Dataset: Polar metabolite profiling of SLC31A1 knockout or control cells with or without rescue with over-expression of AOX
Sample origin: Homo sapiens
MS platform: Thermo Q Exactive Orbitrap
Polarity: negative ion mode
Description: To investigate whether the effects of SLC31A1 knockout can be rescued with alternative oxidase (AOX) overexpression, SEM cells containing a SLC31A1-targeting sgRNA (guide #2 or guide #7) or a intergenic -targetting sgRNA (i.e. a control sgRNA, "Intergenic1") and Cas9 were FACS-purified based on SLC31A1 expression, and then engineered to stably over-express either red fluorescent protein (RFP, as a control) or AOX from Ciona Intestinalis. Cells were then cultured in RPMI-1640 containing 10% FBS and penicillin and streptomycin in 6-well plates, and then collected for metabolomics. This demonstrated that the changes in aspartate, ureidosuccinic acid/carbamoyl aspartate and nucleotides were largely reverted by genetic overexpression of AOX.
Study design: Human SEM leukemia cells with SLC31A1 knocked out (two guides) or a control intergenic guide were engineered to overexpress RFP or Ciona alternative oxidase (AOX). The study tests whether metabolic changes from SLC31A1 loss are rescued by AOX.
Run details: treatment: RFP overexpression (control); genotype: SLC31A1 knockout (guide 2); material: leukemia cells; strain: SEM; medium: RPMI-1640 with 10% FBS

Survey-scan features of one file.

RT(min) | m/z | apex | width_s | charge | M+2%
7.35 | 113.024 | 4.8e5 | 29 | - | -
7.35 | 95.980 | 2.0e5 | 45 | - | -
7.35 | 130.051 | 1.4e5 | 49 | - | -
7.35 | 109.041 | 1.3e5 | 27 | - | -
7.35 | 784.156 | 1.2e5 | 11 | - | -
7.35 | 398.059 | 1.1e5 | 18 | - | -
7.35 | 157.087 | 9.2e4 | 26 | - | -
7.35 | 112.040 | 7.4e4 | 16 | - | -
7.35 | 94.030 | 6.8e4 | 9 | - | -
7.38 | 131.018 | 1.9e5 | 8 | - | -
7.38 | 575.108 | 1.5e5 | 20 | - | -
7.38 | 474.087 | 1.4e5 | 20 | - | -
7.38 | 406.044 | 1.4e5 | 24 | - | -
7.38 | 154.996 | 8.7e4 | 6 | - | -
7.38 | 136.994 | 8.5e4 | 12 | - | -
7.38 | 276.073 | 7.5e4 | 42 | - | -
7.40 | 112.988 | 7.0e5 | 18 | - | -
7.40 | 401.057 | 2.0e5 | 46 | - | -
7.40 | 154.003 | 1.5e5 | 11 | - | -
7.40 | 197.995 | 1.2e5 | 14 | - | -
7.40 | 168.013 | 9.1e4 | 35 | - | -
7.40 | 433.064 | 8.8e4 | 17 | - | -
7.40 | 233.067 | 7.6e4 | 21 | - | -
7.43 | 102.020 | 3.8e5 | 66 | - | -
7.43 | 110.025 | 2.7e5 | 67 | - | -
7.43 | 129.056 | 1.2e5 | 61 | - | -
7.43 | 176.020 | 9.9e4 | 27 | - | -
7.43 | 505.065 | 9.6e4 | 18 | - | -
7.43 | 157.051 | 9.4e4 | 17 | - | -
7.43 | 251.998 | 8.8e4 | 20 | - | -
7.43 | 460.091 | 6.8e4 | 6 | - | -
7.45 | 382.064 | 2.9e5 | 18 | - | -
7.45 | 364.053 | 1.3e5 | 21 | - | -
7.45 | 275.002 | 1.1e5 | 20 | - | -
7.45 | 381.032 | 1.1e5 | 29 | - | -
7.45 | 139.998 | 8.8e4 | 6 | - | -
7.47 | 364.056 | 9.4e4 | 12 | - | -
7.48 | 115.076 | 1.6e5 | 61 | - | -
7.50 | 403.062 | 2.6e5 | 15 | - | -
7.50 | 229.036 | 2.5e5 | 27 | - | -
7.50 | 331.049 | 2.0e5 | 32 | - | -
7.50 | 93.035 | 1.7e5 | 42 | - | -
7.50 | 325.998 | 1.6e5 | 19 | - | -
7.50 | 523.075 | 9.2e4 | 23 | - | -
7.50 | 404.045 | 9.1e4 | 20 | - | -
7.50 | 202.044 | 8.8e4 | 11 | - | -
7.50 | 408.059 | 7.9e4 | 12 | - | -
7.50 | 261.076 | 7.7e4 | 6 | - | -
7.50 | 211.025 | 7.1e4 | 12 | - | -
7.50 | 224.003 | 7.0e4 | 17 | - | -
7.52 | 365.994 | 1.5e6 | 32 | 1 | 5
7.52 | 270.946 | 1.5e5 | 9 | - | -
7.52 | 571.077 | 1.1e5 | 15 | - | -
7.53 | 96.978 | 1.9e5 | 39 | - | -
7.53 | 272.944 | 1.5e5 | 11 | - | -
7.53 | 116.983 | 1.4e5 | 9 | - | -
7.53 | 151.996 | 1.2e5 | 21 | - | -
7.53 | 197.996 | 1.2e5 | 11 | - | -
7.53 | 132.019 | 8.8e4 | 12 | - | -
7.53 | 185.112 | 8.6e4 | 23 | - | -
7.53 | 405.048 | 8.3e4 | 18 | - | -
7.55 | 74.025 | 2.1e5 | 64 | - | -
7.55 | 375.058 | 1.9e5 | 23 | - | -
7.55 | 166.055 | 1.6e5 | 51 | - | -
7.55 | 445.100 | 1.6e5 | 23 | - | -
7.55 | 154.003 | 1.4e5 | 8 | - | -
7.55 | 405.086 | 9.3e4 | 11 | - | -
7.55 | 419.065 | 9.2e4 | 21 | - | -
7.55 | 192.052 | 8.4e4 | 8 | - | -
7.55 | 230.987 | 7.0e4 | 11 | - | -
7.57 | 349.059 | 1.1e5 | 32 | - | -
7.58 | 219.176 | 2.5e5 | 55 | - | -
7.58 | 351.039 | 8.1e4 | 14 | - | -
7.58 | 129.031 | 7.5e4 | 9 | - | -
7.60 | 377.054 | 1.8e5 | 11 | - | -
7.61 | 433.081 | 1.3e6 | 15 | 1 | -
7.61 | 362.042 | 5.6e5 | 14 | - | -
7.61 | 71.014 | 4.6e5 | 29 | - | -
7.61 | 378.050 | 4.4e5 | 11 | 1 | 41
7.61 | 432.084 | 3.6e5 | 14 | - | -
7.61 | 419.085 | 3.3e5 | 23 | 1 | 17
7.61 | 495.081 | 2.7e5 | 14 | - | -
7.61 | 311.062 | 2.0e5 | 29 | - | -
7.61 | 179.057 | 2.0e5 | 26 | - | -
7.61 | 189.052 | 1.8e5 | 32 | - | -
7.61 | 262.057 | 1.7e5 | 23 | - | -
7.61 | 365.073 | 1.6e5 | 39 | - | -
7.61 | 351.075 | 1.5e5 | 15 | - | -
7.61 | 390.049 | 1.5e5 | 20 | - | -
7.61 | 390.077 | 1.4e5 | 18 | - | -
7.61 | 153.990 | 1.3e5 | 9 | - | -
7.61 | 197.978 | 1.2e5 | 9 | - | -
7.61 | 465.070 | 1.1e5 | 17 | - | -
7.61 | 392.093 | 1.1e5 | 24 | - | -
7.61 | 174.041 | 1.0e5 | 8 | - | -
7.61 | 437.075 | 9.4e4 | 27 | - | -
7.61 | 305.069 | 8.8e4 | 12 | - | -
7.61 | 379.069 | 7.8e4 | 18 | - | -
7.61 | 476.074 | 7.8e4 | 15 | - | -
7.61 | 294.084 | 7.5e4 | 5 | - | -
7.61 | 295.886 | 7.2e4 | 12 | - | -
7.61 | 422.004 | 6.8e4 | 18 | - | -
7.61 | 379.033 | 6.8e4 | 8 | - | -
7.61 | 388.089 | 6.7e4 | 17 | - | -
7.63 | 80.965 | 1.2e6 | 48 | - | -
7.63 | 376.051 | 3.1e5 | 14 | - | -
7.63 | 111.020 | 2.2e5 | 27 | - | -
7.63 | 86.025 | 2.2e5 | 42 | - | -
7.63 | 100.040 | 1.8e5 | 42 | - | -
7.63 | 381.079 | 1.3e5 | 15 | - | -
7.63 | 123.057 | 1.1e5 | 17 | - | -
7.63 | 135.945 | 1.0e5 | 17 | - | -
7.63 | 272.089 | 9.1e4 | 5 | - | -
7.63 | 100.988 | 8.4e4 | 11 | - | -
7.63 | 344.978 | 6.7e4 | 14 | - | -
7.65 | 391.089 | 6.6e5 | 24 | - | -
7.65 | 363.075 | 4.2e5 | 9 | 1 | -
7.65 | 397.009 | 7.6e4 | 15 | - | -
7.66 | 381.049 | 7.2e5 | 14 | - | -
7.66 | 319.068 | 5.1e5 | 21 | 1 | 12
7.66 | 362.055 | 4.3e5 | 17 | - | -
7.66 | 91.022 | 4.2e5 | 44 | - | -
7.66 | 477.070 | 3.3e5 | 17 | 1 | -
7.66 | 98.025 | 2.5e5 | 70 | - | -
7.66 | 278.041 | 2.0e5 | 14 | 1 | -
7.66 | 173.046 | 1.9e5 | 15 | - | -
7.66 | 124.988 | 1.8e5 | 29 | - | -
7.66 | 380.065 | 1.7e5 | 16 | - | -
7.66 | 447.077 | 1.5e5 | 18 | - | -
7.66 | 361.058 | 1.5e5 | 14 | - | -
7.66 | 362.079 | 1.5e5 | 8 | - | -
7.66 | 301.057 | 1.4e5 | 25 | - | -
7.66 | 345.028 | 1.3e5 | 14 | - | -
7.66 | 87.045 | 1.2e5 | 54 | - | -
7.66 | 395.064 | 1.2e5 | 16 | - | -
7.66 | 475.054 | 9.8e4 | 12 | - | -
7.66 | 121.041 | 9.0e4 | 15 | - | -
7.66 | 496.085 | 6.7e4 | 9 | - | -
7.66 | 203.056 | 6.7e4 | 6 | - | -
7.68 | 191.056 | 5.4e5 | 11 | - | -
7.68 | 223.046 | 3.4e5 | 23 | - | -
7.68 | 145.051 | 1.5e5 | 60 | - | -
7.68 | 156.002 | 1.2e5 | 11 | - | -
7.68 | 204.052 | 1.1e5 | 11 | - | -
7.68 | 247.995 | 1.1e5 | 7 | - | -
7.68 | 258.023 | 1.0e5 | 11 | - | -
7.68 | 229.959 | 9.1e4 | 16 | - | -
7.68 | 153.067 | 8.1e4 | 9 | - | -
7.68 | 339.057 | 7.4e4 | 11 | - | -
7.68 | 237.093 | 7.0e4 | 3 | - | -
7.71 | 389.074 | 5.8e5 | 28 | - | -
7.71 | 295.068 | 3.2e5 | 11 | - | -
7.71 | 160.992 | 3.1e5 | 20 | - | -
7.71 | 192.040 | 1.5e5 | 18 | - | -
7.71 | 353.009 | 1.5e5 | 14 | - | -
7.71 | 102.999 | 1.5e5 | 8 | - | -
7.71 | 163.077 | 8.1e4 | 6 | - | -
7.71 | 366.988 | 7.0e4 | 8 | - | -
7.73 | 249.062 | 6.1e5 | 15 | - | -
7.73 | 276.041 | 5.0e5 | 15 | - | -
7.73 | 112.988 | 4.8e5 | 6 | - | -
7.73 | 287.053 | 3.3e5 | 15 | - | -
7.73 | 263.041 | 2.9e5 | 33 | - | -
7.73 | 283.068 | 2.7e5 | 15 | - | -
7.73 | 349.015 | 2.7e5 | 10 | 1 | -
7.73 | 162.967 | 2.3e5 | 6 | - | -
7.73 | 189.022 | 2.1e5 | 14 | - | -
7.73 | 459.100 | 1.9e5 | 16 | - | -
7.73 | 305.024 | 1.2e5 | 12 | - | -
7.73 | 153.991 | 1.2e5 | 6 | - | -
7.73 | 171.067 | 9.1e4 | 30 | - | -
7.73 | 234.034 | 8.7e4 | 5 | - | -
7.73 | 421.044 | 7.5e4 | 9 | - | -
7.73 | 273.073 | 7.4e4 | 5 | - | -
7.73 | 448.080 | 7.2e4 | 15 | - | -
7.75 | 425.095 | 2.8e5 | 24 | 1 | -
7.75 | 267.072 | 1.6e5 | 13 | - | -
7.75 | 266.999 | 1.6e5 | 17 | - | -
7.75 | 335.011 | 1.4e5 | 7 | - | -
7.76 | 372.079 | 1.4e5 | 13 | - | -
7.76 | 128.983 | 1.3e5 | 15 | - | -
7.76 | 396.972 | 1.1e5 | 7 | - | -
7.76 | 127.021 | 1.1e5 | 6 | - | -
7.76 | 413.096 | 1.1e5 | 12 | - | -
7.76 | 309.083 | 8.5e4 | 3 | - | -
7.76 | 294.084 | 7.7e4 | 3 | - | -
7.76 | 231.032 | 7.5e4 | 9 | - | -
7.76 | 443.104 | 7.2e4 | 4 | - | -
7.76 | 370.064 | 7.1e4 | 11 | - | -
7.78 | 117.019 | 7.0e5 | 72 | - | -
7.78 | 163.016 | 4.7e5 | 11 | - | -
7.78 | 133.014 | 4.4e5 | 30 | - | -
7.78 | 377.035 | 2.1e5 | 18 | - | -
7.78 | 373.063 | 1.9e5 | 17 | - | -
7.78 | 153.031 | 1.4e5 | 32 | - | -
7.78 | 226.018 | 1.3e5 | 9 | - | -
7.78 | 280.983 | 8.8e4 | 7 | - | -
7.78 | 391.053 | 8.1e4 | 4 | - | -
7.78 | 269.030 | 7.4e4 | 6 | - | -
7.80 | 366.073 | 7.4e5 | 6 | - | -
7.80 | 446.991 | 5.8e5 | 8 | 1 | 7
7.80 | 353.054 | 3.1e5 | 13 | - | -
7.81 | 291.053 | 1.0e6 | 8 | 1 | -
7.81 | 515.035 | 3.7e5 | 6 | 1 | -
7.81 | 189.004 | 3.4e5 | 26 | - | -
7.81 | 290.057 | 3.1e5 | 7 | - | -
7.81 | 381.067 | 1.6e5 | 4 | - | -
7.81 | 397.063 | 1.6e5 | 4 | - | -
7.81 | 100.988 | 1.4e5 | 12 | - | -
7.81 | 394.010 | 1.4e5 | 10 | - | -
7.81 | 247.063 | 1.4e5 | 10 | - | -
7.81 | 535.053 | 1.2e5 | 12 | - | -
7.81 | 116.983 | 1.2e5 | 9 | - | -
7.81 | 395.045 | 1.2e5 | 13 | - | -
7.81 | 275.022 | 1.1e5 | 3 | - | -
7.81 | 381.079 | 1.0e5 | 5 | - | -
7.81 | 297.039 | 9.8e4 | 6 | - | -
7.81 | 222.982 | 8.8e4 | 4 | - | -
7.81 | 543.030 | 8.5e4 | 4 | - | -
7.81 | 405.088 | 7.5e4 | 10 | - | -
7.83 | 220.984 | 1.7e5 | 15 | - | -
7.83 | 219.051 | 1.2e6 | 19 | - | -
7.83 | 201.052 | 5.5e5 | 12 | - | -
7.83 | 167.021 | 3.4e5 | 12 | - | -
7.83 | 354.069 | 2.4e5 | 12 | - | -
7.83 | 407.084 | 2.0e5 | 15 | - | -
7.83 | 359.084 | 1.7e5 | 9 | - | -
7.83 | 212.057 | 1.4e5 | 6 | - | -
7.83 | 229.959 | 1.1e5 | 4 | - | -
7.83 | 362.081 | 9.3e4 | 3 | - | -
7.83 | 387.079 | 8.4e4 | 6 | - | -
7.85 | 371.030 | 1.9e5 | 9 | - | -
7.86 | 336.062 | 1.4e6 | 9 | - | -
7.86 | 211.002 | 7.7e5 | 9 | - | -
7.86 | 369.086 | 3.4e5 | 10 | - | -
7.86 | 418.996 | 2.8e5 | 6 | 1 | -
7.86 | 353.037 | 2.5e5 | 10 | - | -
7.86 | 441.089 | 2.3e5 | 10 | - | -
7.86 | 293.069 | 2.3e5 | 6 | - | -
7.86 | 333.084 | 1.8e5 | 9 | - | -
7.86 | 340.079 | 1.6e5 | 10 | - | -
7.86 | 352.058 | 1.5e5 | 10 | - | -
7.86 | 247.027 | 1.2e5 | 6 | - | -
7.86 | 345.067 | 1.2e5 | 9 | - | -
7.86 | 331.088 | 8.5e4 | 4 | - | -
7.86 | 380.092 | 8.1e4 | 7 | - | -
7.87 | 249.043 | 3.6e5 | 10 | - | -
7.88 | 329.073 | 1.5e6 | 9 | 1 | -
7.88 | 341.019 | 1.2e6 | 7 | 1 | -
7.88 | 185.010 | 1.2e6 | 15 | - | -
7.88 | 155.000 | 8.8e5 | 7 | - | -
7.88 | 263.058 | 7.9e5 | 8 | 1 | -
7.88 | 487.040 | 4.5e5 | 6 | 1 | -
7.88 | 338.078 | 3.6e5 | 12 | - | -
7.88 | 361.078 | 3.0e5 | 18 | - | -
7.88 | 365.014 | 3.0e5 | 12 | - | -
7.88 | 351.056 | 2.8e5 | 7 | - | -
7.88 | 183.007 | 2.7e5 | 7 | - | -
7.88 | 195.811 | 2.5e5 | 10 | - | -
7.88 | 103.032 | 2.4e5 | 12 | - | -
7.88 | 449.075 | 2.3e5 | 7 | 1 | -
7.88 | 315.034 | 1.6e5 | 22 | - | -
7.88 | 393.068 | 1.6e5 | 6 | - | -
7.88 | 276.073 | 1.2e5 | 4 | - | -
7.88 | 353.018 | 1.1e5 | 6 | - | -
7.88 | 323.026 | 1.1e5 | 6 | - | -
7.88 | 393.048 | 9.6e4 | 6 | - | -
7.90 | 339.075 | 1.5e6 | 10 | - | -
7.90 | 459.046 | 3.5e5 | 7 | 1 | -
7.90 | 323.009 | 3.1e5 | 7 | - | -
7.90 | 295.013 | 2.1e5 | 9 | - | -
7.90 | 431.053 | 1.1e5 | 7 | - | -
7.91 | 87.009 | 1.4e6 | 36 | - | -
7.91 | 189.041 | 4.1e5 | 10 | - | -
7.91 | 292.068 | 1.7e5 | 10 | - | -
7.91 | 391.002 | 1.4e5 | 9 | 1 | -
7.91 | 237.062 | 1.3e5 | 6 | - | -
7.91 | 489.055 | 1.3e5 | 4 | - | -
7.91 | 343.068 | 1.2e5 | 4 | - | -
7.91 | 229.997 | 1.2e5 | 4 | - | -
7.91 | 243.062 | 9.0e4 | 3 | - | -
7.92 | 316.991 | 5.5e5 | 12 | 1 | 8
7.92 | 326.073 | 1.2e5 | 4 | - | -
7.93 | 313.024 | 1.2e6 | 6 | 1 | -
7.93 | 226.013 | 8.5e5 | 19 | - | -
7.93 | 321.047 | 8.5e5 | 26 | 1 | -
7.93 | 335.061 | 2.1e5 | 9 | - | -
7.93 | 357.069 | 2.0e5 | 12 | - | -
7.93 | 343.035 | 2.0e5 | 7 | - | -
7.93 | 223.046 | 1.8e5 | 4 | - | -
7.93 | 264.073 | 1.5e5 | 4 | - | -
7.93 | 230.068 | 1.5e5 | 4 | - | -
7.93 | 333.063 | 1.1e5 | 4 | - | -
7.95 | 158.994 | 3.5e5 | 12 | - | -
7.95 | 197.808 | 2.7e5 | 12 | - | -
7.95 | 317.052 | 1.5e5 | 6 | - | -
7.95 | 275.013 | 1.4e5 | 4 | - | -
7.95 | 273.073 | 1.2e5 | 7 | - | -
7.95 | 248.048 | 1.2e5 | 10 | - | -
7.95 | 274.055 | 1.0e5 | 4 | - | -
7.95 | 368.091 | 1.0e5 | 6 | - | -
7.98 | 145.059 | 9.2e5 | 6 | - | -
7.98 | 155.000 | 8.5e5 | 12 | - | -
7.98 | 315.057 | 1.8e5 | 6 | - | -
7.98 | 322.980 | 1.5e5 | 9 | - | -
7.98 | 325.041 | 1.2e5 | 4 | - | -
8.00 | 311.063 | 1.5e6 | 10 | 1 | -
8.00 | 249.025 | 1.5e6 | 46 | 1 | -
8.00 | 135.073 | 1.0e6 | 10 | - | -
8.00 | 291.084 | 6.1e5 | 15 | 1 | -
8.00 | 149.046 | 6.1e5 | 12 | - | -
8.00 | 343.053 | 3.0e5 | 14 | - | -
8.00 | 364.058 | 2.9e5 | 9 | - | -
8.00 | 351.094 | 2.5e5 | 13 | - | -
8.00 | 322.002 | 2.4e5 | 10 | - | -
8.00 | 469.030 | 2.0e5 | 4 | - | -
8.00 | 365.073 | 1.6e5 | 4 | - | -
8.00 | 230.987 | 1.6e5 | 4 | - | -
8.00 | 379.979 | 1.5e5 | 4 | - | -
8.00 | 330.021 | 1.3e5 | 6 | - | -
8.00 | 359.063 | 1.2e5 | 4 | - | -
8.00 | 412.040 | 1.2e5 | 4 | - | -
8.00 | 236.049 | 1.2e5 | 6 | - | -
8.03 | 214.997 | 1.1e6 | 10 | - | -
8.03 | 127.999 | 3.8e5 | 57 | - | -
8.03 | 228.010 | 2.9e5 | 13 | - | -
8.03 | 305.016 | 2.7e5 | 6 | - | -
8.03 | 202.973 | 2.7e5 | 6 | - | -
8.03 | 392.037 | 2.2e5 | 7 | - | -
8.03 | 369.004 | 2.2e5 | 7 | 1 | -
8.03 | 437.071 | 1.7e5 | 7 | - | -
8.03 | 404.045 | 1.4e5 | 4 | - | -
8.05 | 160.025 | 9.3e5 | 20 | - | -
8.05 | 130.023 | 6.9e5 | 15 | - | -
8.05 | 83.014 | 5.1e5 | 19 | - | -
8.05 | 405.067 | 3.5e5 | 21 | - | -
8.05 | 403.556 | 2.1e5 | 4 | - | -
8.05 | 461.074 | 1.8e5 | 6 | - | -
8.05 | 395.064 | 1.6e5 | 12 | - | -
8.05 | 273.029 | 1.3e5 | 6 | - | -
8.07 | 391.033 | 1.1e6 | 7 | - | -
8.07 | 288.041 | 4.1e5 | 17 | - | -
8.07 | 390.036 | 3.3e5 | 6 | - | -
8.07 | 379.070 | 2.2e5 | 8 | - | -
8.08 | 365.054 | 1.0e6 | 11 | 1 | -
8.08 | 154.015 | 7.8e5 | 66 | - | -
8.08 | 210.983 | 6.9e5 | 24 | - | -
8.08 | 345.028 | 4.1e5 | 9 | 1 | -
8.08 | 72.993 | 2.9e5 | 18 | - | -
8.08 | 216.994 | 2.9e5 | 12 | - | -
8.08 | 316.037 | 2.3e5 | 11 | - | -
8.08 | 375.999 | 2.0e5 | 7 | - | -
8.08 | 325.079 | 1.7e5 | 4 | - | -
8.08 | 309.083 | 1.5e5 | 8 | - | -
8.08 | 341.073 | 1.5e5 | 4 | - | -
8.08 | 405.029 | 1.4e5 | 9 | - | -
8.10 | 313.018 | 2.1e5 | 8 | - | -
8.10 | 235.046 | 8.2e5 | 14 | - | -
8.10 | 336.058 | 5.9e5 | 12 | - | -
8.10 | 323.044 | 4.5e5 | 12 | - | -
8.10 | 299.022 | 3.4e5 | 6 | - | -
8.10 | 174.013 | 3.2e5 | 21 | - | -
8.10 | 148.994 | 3.2e5 | 39 | - | -
8.10 | 285.026 | 2.8e5 | 18 | - | -
8.10 | 371.047 | 2.7e5 | 12 | - | -
8.10 | 331.029 | 2.5e5 | 21 | - | -
8.10 | 222.992 | 2.2e5 | 6 | - | -
8.10 | 321.083 | 2.1e5 | 9 | 1 | 106
8.10 | 228.000 | 1.6e5 | 8 | - | -
8.10 | 506.981 | 1.5e5 | 5 | - | -
8.10 | 317.052 | 1.4e5 | 5 | - | -
8.10 | 515.090 | 1.3e5 | 23 | - | -
8.10 | 280.984 | 1.3e5 | 5 | - | -
8.10 | 391.066 | 1.2e5 | 12 | - | -
8.13 | 88.040 | 1.4e6 | 22 | - | -
8.13 | 362.041 | 7.4e5 | 14 | - | -
8.13 | 317.033 | 6.8e5 | 13 | 1 | -
8.13 | 140.983 | 5.8e5 | 21 | - | -
8.13 | 145.027 | 4.8e5 | 9 | - | -
8.13 | 379.033 | 2.2e5 | 8 | - | -
8.13 | 124.988 | 2.1e5 | 9 | - | -
8.13 | 172.025 | 2.0e5 | 33 | - | -
8.13 | 311.052 | 2.0e5 | 14 | - | -
8.13 | 233.031 | 1.9e5 | 24 | - | -
8.13 | 344.031 | 1.8e5 | 3 | - | -
8.13 | 350.055 | 1.5e5 | 5 | - | -
8.13 | 417.067 | 1.4e5 | 8 | - | -
8.13 | 359.063 | 1.4e5 | 5 | - | -
8.13 | 365.074 | 1.3e5 | 5 | - | -
8.13 | 467.084 | 1.2e5 | 18 | - | -
8.13 | 381.032 | 1.1e5 | 5 | - | -
8.13 | 358.016 | 1.1e5 | 6 | - | -
8.13 | 368.072 | 1.0e5 | 5 | - | -
8.13 | 301.057 | 1.0e5 | 5 | - | -
8.15 | 174.041 | 1.3e6 | 24 | - | -
8.15 | 228.010 | 2.3e5 | 5 | - | -
8.15 | 259.985 | 2.1e5 | 3 | - | -
8.15 | 381.050 | 1.5e5 | 17 | - | -
8.15 | 374.082 | 1.5e5 | 24 | - | -
8.15 | 348.058 | 1.2e5 | 6 | - | -
